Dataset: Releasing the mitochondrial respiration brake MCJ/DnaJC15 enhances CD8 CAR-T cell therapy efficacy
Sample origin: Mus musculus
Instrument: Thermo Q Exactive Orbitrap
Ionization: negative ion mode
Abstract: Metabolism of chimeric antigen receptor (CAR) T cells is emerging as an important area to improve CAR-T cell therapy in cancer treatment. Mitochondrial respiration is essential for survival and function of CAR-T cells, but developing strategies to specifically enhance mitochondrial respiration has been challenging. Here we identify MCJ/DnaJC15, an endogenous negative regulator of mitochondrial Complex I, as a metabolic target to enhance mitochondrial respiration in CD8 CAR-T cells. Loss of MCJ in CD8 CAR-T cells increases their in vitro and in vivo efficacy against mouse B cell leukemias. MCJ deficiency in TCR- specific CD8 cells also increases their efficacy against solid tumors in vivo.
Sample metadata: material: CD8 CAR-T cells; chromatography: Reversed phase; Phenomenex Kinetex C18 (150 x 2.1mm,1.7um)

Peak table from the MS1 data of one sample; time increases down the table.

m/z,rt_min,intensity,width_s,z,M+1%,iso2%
89.024,0.03,2.3e5,3,-,-,-
96.970,0.05,1.7e5,3,-,-,-
74.025,0.06,1.9e5,4,-,-,-
96.970,0.07,1.8e5,2,-,-,-
75.009,0.08,2.5e5,7,-,-,-
98.025,0.08,2.3e5,2,-,-,-
80.917,0.09,3.0e5,3,-,-,-
126.965,0.11,4.2e5,3,-,-,-
89.024,0.11,2.1e5,3,-,-,-
74.025,0.11,1.8e5,2,-,-,-
127.001,0.13,5.1e5,4,-,-,-
96.970,0.14,1.7e5,3,-,-,-
98.025,0.14,2.3e5,2,-,-,-
172.994,0.15,2.8e5,3,-,-,-
165.019,0.16,2.3e5,2,-,-,-
126.965,0.17,4.2e5,2,-,-,-
78.919,0.17,2.8e5,3,-,-,-
109.041,0.17,6.9e4,3,-,-,-
112.986,0.18,2.0e5,9,-,-,-
74.025,0.18,1.8e5,1,-,-,-
127.001,0.19,5.2e5,3,-,-,-
98.025,0.19,2.4e5,6,-,-,-
89.024,0.19,2.2e5,6,-,-,-
74.025,0.19,2.0e5,2,-,-,-
165.019,0.20,2.0e5,1,-,-,-
109.041,0.20,6.6e4,1,-,-,-
121.030,0.20,1.0e5,3,-,-,-
80.917,0.21,2.9e5,3,-,-,-
96.970,0.21,1.8e5,3,-,-,-
126.965,0.21,4.3e5,3,-,-,-
194.906,0.21,9.5e4,6,-,-,-
74.025,0.22,1.9e5,2,-,-,-
165.019,0.22,2.1e5,2,-,-,-
78.919,0.23,2.8e5,3,-,-,-
127.001,0.24,4.9e5,1,-,-,-
75.009,0.24,1.8e5,2,-,-,-
96.970,0.24,1.6e5,1,-,-,-
121.030,0.24,1.1e5,1,-,-,-
99.006,0.24,1.1e5,15,-,-,-
126.965,0.24,4.3e5,5,-,-,-
109.041,0.24,6.9e4,6,-,-,-
78.919,0.25,2.9e5,4,-,-,-
121.030,0.26,1.1e5,3,-,-,-
74.025,0.28,1.9e5,4,-,-,-
96.970,0.28,1.7e5,3,-,-,-
189.007,0.28,9.9e4,4,-,-,-
89.024,0.29,2.2e5,19,-,-,-
83.025,0.29,4.8e5,4,-,-,-
98.025,0.29,2.3e5,4,-,-,-
75.009,0.31,2.3e5,2,-,-,-
115.051,0.31,1.3e5,22,-,-,-
86.025,0.31,1.2e5,17,-,-,-
98.025,0.33,2.3e5,2,-,-,-
126.965,0.33,4.1e5,4,-,-,-
80.917,0.33,3.1e5,1,-,-,-
120.032,0.33,1.0e5,2,-,-,-
96.970,0.35,1.5e5,2,-,-,-
78.919,0.36,2.8e5,4,-,-,-
74.025,0.36,2.0e5,4,-,-,-
120.032,0.36,1.2e5,2,-,-,-
109.041,0.36,6.7e4,5,-,-,-
75.009,0.37,2.3e5,2,-,-,-
98.025,0.37,2.3e5,2,-,-,-
121.030,0.38,1.1e5,5,-,-,-
161.046,0.38,1.1e5,5,-,-,-
165.019,0.39,2.2e5,6,-,-,-
78.919,0.39,2.8e5,2,-,-,-
75.009,0.39,2.4e5,2,-,-,-
98.025,0.40,2.2e5,2,-,-,-
120.032,0.40,1.2e5,3,-,-,-
83.025,0.40,5.1e5,10,-,-,-
109.041,0.40,6.9e4,3,-,-,-
126.965,0.41,4.3e5,4,-,-,-
187.010,0.41,6.1e5,2,-,-,-
98.025,0.41,2.1e5,4,-,-,-
80.917,0.42,3.1e5,5,-,-,-
165.019,0.42,2.2e5,6,-,-,-
78.919,0.43,2.8e5,2,-,-,-
220.960,0.43,6.1e4,19,-,-,-
80.917,0.45,3.0e5,2,-,-,-
121.030,0.45,1.1e5,2,-,-,-
78.919,0.45,2.8e5,1,-,-,-
120.032,0.45,1.3e5,2,-,-,-
187.010,0.46,5.6e5,1,-,-,-
126.965,0.46,4.1e5,1,-,-,-
75.009,0.46,2.4e5,4,-,-,-
109.041,0.46,6.4e4,3,-,-,-
127.001,0.46,5.4e5,19,-,-,-
117.929,0.46,1.0e5,11,-,-,-
74.025,0.47,1.9e5,3,-,-,-
121.030,0.47,1.1e5,3,-,-,-
126.965,0.48,3.8e5,2,-,-,-
80.917,0.48,2.8e5,3,-,-,-
96.970,0.49,1.6e5,3,-,-,-
165.019,0.50,2.1e5,2,-,-,-
78.919,0.51,2.8e5,4,-,-,-
177.968,0.51,1.0e5,18,-,-,-
121.030,0.52,9.7e4,4,-,-,-
96.970,0.52,1.6e5,1,-,-,-
74.025,0.52,1.7e5,2,-,-,-
234.976,0.53,2.7e5,20,-,-,-
221.958,0.53,9.1e4,19,-,-,-
565.048,0.53,5.9e4,2,1,15,-
115.051,0.54,1.2e5,4,-,-,-
235.974,0.55,2.7e5,20,-,-,-
98.025,0.55,2.3e5,4,-,-,-
89.024,0.55,2.1e5,1,-,-,-
236.971,0.55,1.0e5,22,-,-,-
92.928,0.56,3.7e5,1,-,-,-
74.025,0.56,1.8e5,3,-,-,-
119.947,0.56,8.4e4,3,-,-,-
146.046,0.56,5.3e5,1,-,-,-
80.917,0.56,2.9e5,1,-,-,-
192.959,0.56,7.6e4,1,-,-,-
176.981,0.56,6.4e4,2,-,-,-
96.970,0.56,4.3e5,1,-,-,-
197.808,0.56,3.2e5,2,-,-,-
103.004,0.56,2.3e5,4,-,-,-
128.035,0.56,1.3e5,1,-,-,-
178.943,0.56,1.2e5,2,-,-,-
132.900,0.56,1.2e5,4,-,-,-
168.914,0.56,1.1e5,3,-,-,-
152.937,0.56,7.1e4,3,-,-,-
162.965,0.56,6.7e4,2,-,-,-
144.870,0.57,4.1e5,1,-,-,-
135.895,0.57,2.8e5,4,1,7,33
180.860,0.57,2.3e5,3,-,-,-
268.801,0.57,1.5e5,3,-,-,-
174.861,0.57,1.3e5,4,-,-,-
270.798,0.57,1.1e5,2,-,-,-
182.862,0.57,8.5e4,3,-,-,-
179.860,0.57,8.3e4,4,-,-,-
176.859,0.57,7.0e4,4,-,-,-
182.857,0.57,6.6e4,4,-,-,-
180.856,0.57,5.2e4,2,-,-,-
178.859,0.57,1.4e5,4,-,-,-
177.860,0.57,1.4e5,4,-,-,-
174.956,0.57,1.2e5,1,-,-,-
98.967,0.57,1.1e5,4,-,-,-
266.804,0.57,9.6e4,2,-,-,-
152.872,0.57,5.3e4,4,-,-,-
88.004,0.58,1.9e5,2,-,-,-
76.988,0.58,1.1e5,4,-,-,-
189.861,0.58,5.1e4,2,-,-,-
96.970,0.58,5.0e5,2,-,-,-
80.917,0.58,3.5e5,3,-,-,-
155.911,0.58,3.1e5,3,-,-,-
150.890,0.58,1.8e5,4,-,-,-
200.965,0.58,1.3e5,3,-,-,-
190.892,0.58,6.7e4,4,-,-,-
174.840,0.58,6.4e4,5,-,-,-
99.926,0.58,6.0e4,5,-,-,-
179.857,0.58,5.8e4,2,-,-,-
306.077,0.59,4.7e5,3,1,11,6
204.004,0.59,2.4e5,4,-,-,-
203.992,0.59,2.3e5,5,1,14,45
174.956,0.59,1.7e5,3,-,-,-
132.946,0.59,8.7e4,4,-,-,-
223.927,0.59,8.5e4,4,-,-,-
172.843,0.59,8.2e4,3,-,-,-
219.969,0.59,8.2e4,5,-,-,-
153.869,0.59,2.5e5,6,-,-,-
155.866,0.59,1.5e5,6,-,-,-
189.976,0.59,1.4e5,5,-,-,-
189.989,0.59,1.0e5,4,-,-,-
445.053,0.60,1.2e5,5,-,-,-
171.041,0.60,9.5e4,4,-,-,-
154.869,0.60,5.8e4,5,-,-,-
72.993,0.60,2.8e5,3,-,-,-
333.059,0.60,1.4e5,4,-,-,-
146.934,0.60,1.2e5,4,-,-,-
80.002,0.60,5.5e4,3,-,-,-
102.056,0.61,2.7e5,4,-,-,-
88.040,0.61,2.1e5,7,-,-,-
193.035,0.61,1.5e5,4,-,-,-
425.081,0.61,4.5e5,5,1,15,9
324.094,0.61,3.7e5,4,-,-,-
245.043,0.61,1.2e5,4,-,-,-
100.934,0.61,1.2e5,3,-,-,-
115.004,0.61,6.8e4,4,-,-,-
191.974,0.61,6.2e4,5,-,-,-
233.078,0.61,5.7e4,4,-,-,-
189.052,0.61,5.4e4,4,-,-,-
184.908,0.61,8.3e4,4,-,-,-
837.341,0.61,7.9e4,2,-,-,-
184.986,0.61,7.4e4,3,-,-,-
259.022,0.62,1.6e5,4,-,-,-
836.009,0.62,7.8e4,2,1,60,107
694.668,0.62,6.4e4,2,-,-,-
355.984,0.62,5.6e4,2,-,-,-
498.991,0.62,5.2e4,2,-,-,-
80.917,0.62,3.4e5,1,-,-,-
80.975,0.62,3.0e5,2,-,-,-
142.973,0.62,2.6e5,3,-,-,-
316.045,0.62,1.3e5,5,-,-,-
838.671,0.62,7.4e4,2,-,-,-
329.483,0.62,6.7e4,2,-,-,-
694.002,0.62,6.7e4,3,-,-,-
325.097,0.62,5.0e4,3,-,-,-
70.946,0.63,2.7e5,3,-,-,-
